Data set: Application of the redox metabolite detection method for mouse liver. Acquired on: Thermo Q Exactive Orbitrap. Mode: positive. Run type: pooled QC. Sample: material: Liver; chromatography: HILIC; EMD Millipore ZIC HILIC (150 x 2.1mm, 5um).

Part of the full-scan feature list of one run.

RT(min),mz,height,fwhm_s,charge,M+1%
13.25,260.880,3.0e4,15,-,-
13.25,109.101,2.7e4,22,-,-
13.25,178.131,2.7e4,28,-,-
13.28,340.267,3.5e4,85,-,-
13.28,172.097,2.9e4,18,-,-
13.28,186.185,2.8e4,9,-,-
13.28,238.180,2.7e4,13,-,-
13.32,493.349,3.8e4,59,-,-
13.32,226.936,3.4e4,35,-,-
13.32,358.980,3.3e4,79,-,-
13.32,252.159,3.3e4,28,-,-
13.32,164.128,2.9e4,9,-,-
13.32,185.092,2.5e4,26,-,-
13.36,123.040,1.8e5,592,-,-
13.36,179.128,3.7e4,31,-,-
13.36,120.044,2.7e4,46,-,-
13.36,218.895,2.6e4,42,-,-
13.36,304.300,2.4e4,11,-,-
13.39,357.249,1.6e5,28,1,18
13.39,189.135,1.3e5,26,-,-
13.39,144.102,1.1e5,28,-,-
13.39,394.352,3.5e4,22,-,-
13.39,177.091,3.5e4,28,-,-
13.39,128.071,3.2e4,9,-,-
13.39,158.118,3.0e4,28,-,-
13.39,417.040,2.7e4,31,-,-
13.39,185.117,2.7e4,28,-,-
13.39,190.050,2.6e4,33,-,-
13.39,428.036,2.5e4,18,-,-
13.39,211.169,2.5e4,9,-,-
13.39,399.144,2.5e4,9,-,-
13.39,332.999,2.4e4,26,-,-
13.39,84.044,2.3e4,11,-,-
13.43,233.175,3.3e4,116,-,-
13.43,350.326,3.2e4,48,-,-
13.43,137.046,2.4e4,9,-,-
13.43,374.063,2.3e4,35,-,-
13.50,242.914,4.4e4,59,-,-
13.50,120.972,4.3e4,64,-,-
13.50,274.910,3.7e4,87,-,-
13.50,82.014,3.4e4,221,-,-
13.50,308.886,3.0e4,66,-,-
13.50,154.086,2.9e4,28,-,-
13.50,351.937,2.8e4,26,-,-
13.50,148.061,2.7e4,15,-,-
13.50,90.055,2.3e4,13,-,-
13.54,220.133,3.5e4,35,-,-
13.54,166.107,3.5e4,18,-,-
13.54,107.070,3.2e4,11,-,-
13.54,219.983,2.3e4,9,-,-
13.58,312.167,3.5e4,20,-,-
13.58,232.170,3.3e4,24,-,-
13.58,220.182,2.9e4,20,-,-
13.58,274.944,2.7e4,33,-,-
13.58,408.272,2.7e4,22,-,-
13.58,225.196,2.4e4,26,-,-
13.61,409.183,3.6e4,46,-,-
13.61,150.027,3.6e4,11,-,-
13.61,350.326,3.3e4,81,-,-
13.61,157.122,3.0e4,11,-,-
13.61,166.086,2.6e4,11,-,-
13.61,327.253,2.6e4,18,-,-
13.61,758.220,2.6e4,80,-,-
13.65,316.188,5.9e4,59,-,-
13.65,202.069,5.2e4,37,-,-
13.65,203.053,4.7e4,50,-,-
13.65,557.246,4.0e4,142,-,-
13.65,444.332,3.6e4,28,-,-
13.65,169.086,2.7e4,48,-,-
13.65,468.389,2.6e4,123,-,-
13.65,120.024,2.3e4,9,-,-
13.68,292.202,3.2e4,48,-,-
13.68,138.091,2.6e4,13,-,-
13.72,325.160,4.6e4,24,-,-
13.72,252.159,3.1e4,77,-,-
13.72,236.113,2.8e4,9,-,-
13.72,211.169,2.3e4,9,-,-
13.72,332.005,2.3e4,13,-,-
13.76,139.018,1.7e5,24,-,-
13.76,162.929,1.2e5,98,-,-
13.76,214.180,3.2e4,108,-,-
13.76,203.150,2.8e4,22,-,-
13.76,137.046,2.7e4,24,-,-
13.79,139.050,7.6e4,427,-,-
13.79,273.960,3.0e4,19,-,-
13.79,127.075,2.8e4,18,-,-
13.79,375.937,2.8e4,24,-,-
13.79,115.075,2.7e4,63,-,-
13.79,257.967,2.3e4,9,-,-
13.83,164.067,1.0e5,471,-,-
13.87,157.170,7.3e4,71,-,-
13.87,177.102,5.0e4,38,-,-
13.87,155.118,3.4e4,31,-,-
13.87,252.123,2.9e4,387,-,-
13.87,107.070,2.9e4,23,-,-
13.87,244.190,2.5e4,11,-,-
13.90,714.809,8.7e4,7,-,-
13.90,180.044,3.3e4,28,-,-
13.90,197.008,3.3e4,46,-,-
13.90,409.183,3.3e4,34,-,-
13.90,172.097,3.1e4,31,-,-
13.90,274.994,3.1e4,59,-,-
13.90,138.091,2.8e4,9,-,-
13.90,280.105,2.8e4,40,-,-
13.90,141.066,2.7e4,37,-,-
13.90,355.154,2.4e4,9,-,-
13.90,226.098,2.3e4,13,-,-
13.98,160.076,2.1e5,68,-,-
13.98,139.018,1.5e5,16,-,-
13.98,244.933,2.5e4,28,-,-
14.01,428.036,2.8e4,17,-,-
14.01,147.118,2.6e4,8,-,-
14.01,197.154,2.3e4,11,-,-
14.01,123.080,2.3e4,34,-,-
14.04,714.558,8.0e4,21,-,-
14.04,265.045,5.3e4,19,-,-
14.04,779.516,4.9e4,10,-,-
14.04,190.050,3.4e4,218,-,-
14.06,464.144,2.8e4,16,-,-
14.06,170.118,2.6e4,30,-,-
14.06,570.457,2.5e4,34,-,-
14.09,714.725,8.6e4,9,-,-
14.09,705.056,4.5e4,14,-,-
14.09,394.352,3.5e4,44,-,-
14.09,714.390,2.3e4,11,-,-
14.09,161.079,2.3e4,17,-,-
14.09,226.097,2.3e4,15,-,-
14.11,169.095,2.2e5,22,-,-
14.11,155.127,1.5e5,20,-,-
14.11,84.081,1.4e5,19,-,-
14.11,231.069,1.3e5,25,-,-
14.11,226.086,8.0e4,26,-,-
14.11,714.893,7.5e4,18,-,-
14.11,225.052,7.4e4,24,-,-
14.11,137.104,6.8e4,18,-,-
14.11,148.110,5.1e4,22,-,-
14.11,385.028,3.8e4,16,-,-
14.11,659.824,3.6e4,11,-,-
14.11,291.024,3.5e4,19,-,-
14.11,238.180,3.1e4,244,-,-
14.11,225.196,3.1e4,35,-,-
14.11,685.201,2.9e4,19,-,-
14.11,250.051,2.8e4,22,-,-
14.11,399.144,2.6e4,11,-,-
14.11,106.086,2.5e4,16,-,-
14.14,129.102,1.5e5,21,-,-
14.14,358.200,8.7e4,16,-,-
14.14,267.113,8.3e4,26,-,-
14.14,714.643,8.0e4,19,-,-
14.14,331.016,4.9e4,29,-,-
14.14,147.107,4.2e4,16,-,-
14.14,332.005,2.7e4,21,-,-
14.14,125.038,2.7e4,20,-,-
14.14,393.140,2.5e4,8,-,-
14.14,112.076,2.4e4,20,-,-
14.16,266.079,8.9e4,25,-,-
14.16,209.075,6.4e4,26,-,-
14.16,191.103,5.7e4,15,-,-
14.16,359.164,4.2e4,11,-,-
14.16,244.097,3.6e4,20,-,-
14.16,210.109,3.0e4,20,-,-
14.16,311.035,3.0e4,23,-,-
14.16,260.171,2.6e4,8,-,-
14.16,160.181,2.6e4,12,-,-
14.16,337.033,2.4e4,15,-,-
14.16,315.039,2.3e4,13,-,-
14.19,297.041,5.9e4,24,-,-
14.19,249.067,3.9e4,23,-,-
14.19,933.165,3.5e4,11,-,-
14.19,435.300,3.2e4,78,-,-
14.19,173.165,3.1e4,56,-,-
14.19,239.103,2.9e4,14,-,-
14.19,217.107,2.5e4,12,-,-
14.21,218.186,4.7e4,83,-,-
14.21,251.135,3.8e4,22,-,-
14.21,226.159,3.2e4,223,-,-
14.21,612.181,2.7e4,15,-,-
14.21,166.098,2.6e4,26,-,-
14.21,155.118,2.5e4,15,-,-
14.21,417.040,2.5e4,21,-,-
14.24,247.178,4.2e4,21,-,-
14.24,363.046,3.7e4,22,-,-
14.24,175.133,3.5e4,15,-,-
14.24,268.163,3.4e4,26,-,-
14.24,444.332,2.9e4,109,-,-
14.24,332.999,2.6e4,18,-,-
14.24,755.565,2.6e4,15,-,-
14.24,117.102,2.6e4,38,-,-
14.26,251.047,2.7e4,44,-,-
14.26,237.170,2.7e4,121,-,-
14.29,157.122,2.9e4,31,-,-
14.32,755.757,5.6e4,12,-,-
14.32,933.463,4.4e4,35,-,-
14.32,118.069,2.4e4,33,-,-
14.32,374.063,2.3e4,23,-,-
14.34,333.334,3.8e4,41,-,-
14.34,292.202,3.1e4,120,-,-
14.34,188.129,2.5e4,12,-,-
14.34,512.416,2.4e4,12,-,-
14.34,148.025,2.3e4,21,-,-
14.37,139.018,1.5e5,32,-,-
14.37,835.203,3.7e4,18,-,-
14.37,721.451,2.9e4,8,-,-
14.37,280.162,2.6e4,29,-,-
14.37,96.044,2.5e4,18,-,-
14.39,162.112,2.7e5,9,-,-
14.39,147.077,1.9e5,6,-,-
14.39,130.050,1.7e5,6,-,-
14.39,348.070,8.7e4,9,-,-
14.39,137.046,8.3e4,15,-,-
14.39,933.523,7.7e4,29,-,-
14.39,202.069,7.6e4,6,-,-
14.39,203.053,6.9e4,5,-,-
14.39,835.310,5.8e4,12,-,-
14.39,793.544,4.7e4,12,-,-
14.39,526.431,3.3e4,82,-,-
14.42,705.223,5.7e4,11,-,-
14.44,881.494,6.5e4,14,-,-
14.44,933.404,5.7e4,36,-,-
14.44,881.604,4.6e4,14,-,-
14.44,933.228,4.4e4,20,-,-
14.47,933.640,5.3e4,14,-,-
14.47,835.364,4.1e4,23,-,-
14.47,705.057,3.7e4,15,-,-
14.49,793.445,9.0e4,8,-,-
14.49,933.346,4.8e4,18,-,-
14.49,881.715,4.0e4,35,-,-
14.49,793.594,3.4e4,18,-,-
14.49,220.925,2.3e4,44,-,-
14.52,255.097,1.3e5,41,-,-
14.52,104.107,7.2e4,21,-,-
14.52,755.851,5.0e4,11,-,-
14.52,793.494,4.9e4,9,-,-
14.52,415.211,2.9e4,109,-,-
14.54,204.123,1.6e5,6,-,-
14.54,147.076,1.4e5,6,-,-
14.54,309.129,8.5e4,6,-,-
14.54,202.069,7.0e4,9,-,-
14.54,148.061,3.2e4,44,-,-
14.54,572.488,2.7e4,106,-,-
14.54,185.154,2.7e4,45,-,-
14.57,180.044,3.0e4,119,-,-
14.57,836.411,2.9e4,8,-,-
14.64,138.074,6.8e4,36,-,-
14.64,197.009,3.3e4,246,-,-
14.64,488.300,3.0e4,68,-,-
14.64,195.974,2.6e4,12,-,-
14.69,358.980,2.8e4,47,-,-
14.69,424.363,2.8e4,24,-,-
14.69,445.120,2.4e4,14,-,-
14.69,409.183,2.4e4,74,-,-
14.72,148.025,2.4e4,24,-,-
14.74,139.018,1.6e5,6,-,-
14.74,125.038,2.8e4,83,-,-
14.77,184.124,5.3e4,26,-,-
14.77,166.086,2.7e4,51,-,-
14.77,333.334,2.4e4,65,-,-
14.77,472.340,2.3e4,33,-,-
14.79,793.544,5.7e4,15,-,-
14.84,721.358,4.7e4,12,-,-
14.84,380.337,2.5e4,48,-,-
14.84,166.098,2.5e4,30,-,-
14.84,109.101,2.5e4,29,-,-
14.87,139.018,1.5e5,9,-,-
14.87,130.933,3.9e4,306,-,-
14.87,90.055,3.3e4,81,-,-
14.87,465.376,2.9e4,30,-,-
14.87,176.116,2.7e4,18,-,-
14.87,211.169,2.5e4,178,-,-
14.87,230.175,2.4e4,38,-,-
14.89,140.959,2.5e4,39,-,-
14.89,244.191,2.4e4,272,-,-
14.89,256.984,2.4e4,12,-,-
14.92,793.696,3.0e4,17,-,-
14.92,188.129,2.6e4,18,-,-
14.94,304.937,2.7e4,169,-,-
14.94,156.102,2.4e4,17,-,-
14.94,124.076,2.3e4,14,-,-
14.97,139.018,1.5e5,6,-,-
14.97,274.910,3.5e4,97,-,-
14.97,212.986,3.0e4,48,-,-
14.97,239.128,2.7e4,30,-,-
14.97,170.118,2.6e4,72,-,-
15.04,448.290,3.3e4,208,-,-
15.07,204.123,1.4e5,8,-,-
15.07,364.121,1.2e5,8,-,-
15.07,132.077,9.0e4,6,-,-
15.07,309.129,5.8e4,9,-,-
15.09,342.139,2.0e5,8,-,-
15.09,162.112,1.1e5,8,-,-
15.09,208.118,5.5e4,12,-,-
15.09,612.181,2.7e4,183,-,-
15.09,116.017,2.4e4,15,-,-
15.09,114.055,2.3e4,29,-,-
15.12,238.898,3.2e4,71,-,-
15.12,280.162,2.8e4,250,-,-
15.14,137.984,5.5e4,347,-,-
15.14,170.925,3.1e4,53,-,-
15.14,100.024,3.0e4,145,-,-
15.14,424.363,2.3e4,14,-,-
15.14,438.841,2.3e4,14,-,-
15.19,136.950,1.4e5,311,-,-
15.19,74.098,6.9e4,9,-,-
15.19,74.099,3.4e4,30,-,-
15.19,218.895,3.1e4,210,-,-
15.22,252.163,5.8e4,20,-,-
15.22,166.065,2.3e4,6,-,-
15.25,160.181,2.3e4,45,-,-
15.27,180.102,2.4e4,21,-,-
15.32,184.073,2.6e5,6,-,-
15.32,147.076,1.8e5,9,-,-
15.32,132.077,1.3e5,6,-,-
15.32,130.050,1.2e5,6,-,-
15.32,208.118,1.2e5,9,-,-
15.32,137.046,9.1e4,8,-,-
15.32,104.107,8.1e4,6,-,-
15.32,348.070,7.0e4,8,-,-
15.32,189.135,6.8e4,29,-,-
15.32,84.044,2.8e4,11,-,-
15.32,408.272,2.6e4,29,-,-
15.32,140.959,2.5e4,42,-,-
15.32,239.128,2.3e4,21,-,-
15.35,108.044,2.6e4,41,-,-
15.35,148.025,2.5e4,137,-,-
15.37,139.018,1.7e5,24,-,-
15.37,122.006,4.5e4,307,-,-
15.37,260.912,2.5e4,59,-,-
15.40,251.047,2.4e4,66,-,-
15.42,188.129,2.4e4,21,-,-
15.45,195.974,3.0e4,136,-,-
15.45,435.300,2.2e4,24,-,-
15.47,139.018,1.6e5,11,-,-
15.47,124.041,2.3e4,134,-,-
15.50,236.897,4.8e4,278,-,-
15.50,244.933,2.9e4,50,-,-
15.50,156.102,2.3e4,30,-,-
15.52,342.139,1.2e5,6,-,-
15.52,202.069,1.1e5,8,-,-
15.52,74.097,5.4e4,15,-,-
15.52,220.178,2.6e4,294,-,-
15.52,111.117,2.4e4,17,-,-
15.52,126.091,2.3e4,80,-,-
15.57,251.070,2.5e4,106,-,-
15.65,260.912,2.4e4,45,-,-
15.65,166.065,2.3e4,30,-,-
15.67,139.018,1.6e5,9,-,-
15.67,173.165,3.1e4,121,-,-
15.67,322.295,2.9e4,100,-,-
15.75,117.102,2.8e4,180,-,-
15.77,203.956,7.0e4,186,-,-
15.77,464.144,2.7e4,50,-,-
15.77,444.331,2.3e4,69,-,-
15.77,151.075,2.3e4,21,-,-
15.80,685.202,2.4e4,94,-,-
15.82,422.865,2.7e4,92,-,-
15.82,686.199,2.4e4,9,-,-
15.85,157.086,2.3e4,91,-,-
15.90,220.920,2.7e4,160,-,-
15.92,147.076,2.7e5,8,-,-
15.92,130.050,2.7e5,6,-,-
15.92,319.150,2.5e5,8,-,-
15.92,208.118,2.0e5,8,-,-
15.92,202.069,1.8e5,6,-,-
15.92,137.046,1.5e5,8,-,-
15.92,104.107,1.2e5,6,-,-
15.92,348.070,1.2e5,9,-,-
15.92,144.102,1.2e5,6,-,-
15.92,126.055,1.0e5,433,-,-
15.92,203.053,9.2e4,23,-,-
15.92,232.154,6.9e4,9,-,-
15.92,146.081,4.2e4,20,-,-
15.92,90.055,2.9e4,45,-,-
15.92,215.103,2.8e4,27,-,-
15.92,201.087,2.6e4,42,-,-
15.92,261.121,2.6e4,20,-,-
15.92,217.107,2.5e4,86,-,-
15.92,84.044,2.4e4,29,-,-
15.97,136.076,2.5e4,101,-,-
16.00,98.984,4.3e4,45,-,-
16.00,166.107,3.1e4,106,-,-
16.00,170.925,2.7e4,180,-,-
16.00,125.038,2.5e4,9,-,-
16.02,185.154,2.5e4,71,-,-
16.07,204.123,2.3e5,6,-,-
16.07,162.113,2.3e5,6,-,-
16.07,364.121,1.8e5,6,-,-
16.07,319.150,1.1e5,12,-,-
16.07,131.086,2.6e4,213,-,-
16.07,197.154,2.5e4,294,-,-
16.07,424.363,2.5e4,50,-,-
16.10,239.128,2.6e4,163,-,-
16.10,115.075,2.5e4,279,-,-
16.15,482.405,3.1e4,56,-,-
16.15,155.990,2.4e4,14,-,-
16.20,139.018,1.5e5,20,-,-
16.20,758.220,3.4e4,115,-,-
16.20,220.925,2.5e4,30,-,-
16.23,346.982,2.5e4,26,-,-
16.23,277.179,2.3e4,15,-,-
16.30,317.149,2.4e4,84,-,-
